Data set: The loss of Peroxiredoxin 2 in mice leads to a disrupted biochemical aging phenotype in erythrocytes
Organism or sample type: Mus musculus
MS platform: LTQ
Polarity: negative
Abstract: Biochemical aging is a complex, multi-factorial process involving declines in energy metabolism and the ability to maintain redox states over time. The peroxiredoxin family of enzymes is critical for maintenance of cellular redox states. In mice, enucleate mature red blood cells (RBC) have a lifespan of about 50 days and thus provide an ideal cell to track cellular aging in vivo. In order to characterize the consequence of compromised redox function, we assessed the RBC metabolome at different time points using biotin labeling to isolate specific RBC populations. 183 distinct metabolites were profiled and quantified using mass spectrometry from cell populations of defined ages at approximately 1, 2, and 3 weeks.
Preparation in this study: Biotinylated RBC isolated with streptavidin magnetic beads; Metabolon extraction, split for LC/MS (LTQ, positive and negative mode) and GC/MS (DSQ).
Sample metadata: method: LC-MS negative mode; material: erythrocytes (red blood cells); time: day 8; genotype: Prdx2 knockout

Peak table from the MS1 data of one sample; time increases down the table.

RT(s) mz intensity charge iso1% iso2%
281 526.4 1.1e3 - - -
281 492.8 1.0e3 - - -
281 288.9 5.2e3 1 22 24
281 228.2 3.9e3 - - -
281 223.1 2.3e3 - - -
281 440.0 2.0e3 - - -
281 326.9 2.0e3 - - -
281 483.3 1.7e3 - - -
281 409.3 1.4e3 - - -
281 585.9 1.4e3 - - -
281 402.0 1.3e3 - - -
281 488.1 1.3e3 - - -
281 303.0 1.2e3 - - -
281 447.0 1.2e3 - - -
281 404.3 1.1e3 - - -
281 310.2 1.1e3 - - -
281 381.5 1.0e3 - - -
281 666.5 9.9e2 - - -
281 457.3 9.8e2 - - -
282 612.6 1.6e3 - - -
282 533.5 1.5e3 - - -
282 273.3 1.5e3 - - -
282 371.9 1.3e3 - - -
282 530.8 1.3e3 - - -
282 545.0 1.3e3 - - -
282 555.6 1.3e3 1 58 -
282 618.2 1.2e3 1 64 -
282 406.7 1.2e3 - - -
282 489.6 1.1e3 - - -
282 258.3 1.1e3 - - -
282 608.1 1.0e3 - - -
282 412.7 1.5e3 - - -
282 432.5 1.4e3 - - -
282 362.8 1.3e3 - - -
282 476.5 1.3e3 - - -
282 379.0 1.3e3 - - -
282 468.3 1.2e3 - - -
282 520.9 1.1e3 - - -
282 428.0 1.1e3 - - -
282 388.5 1.1e3 - - -
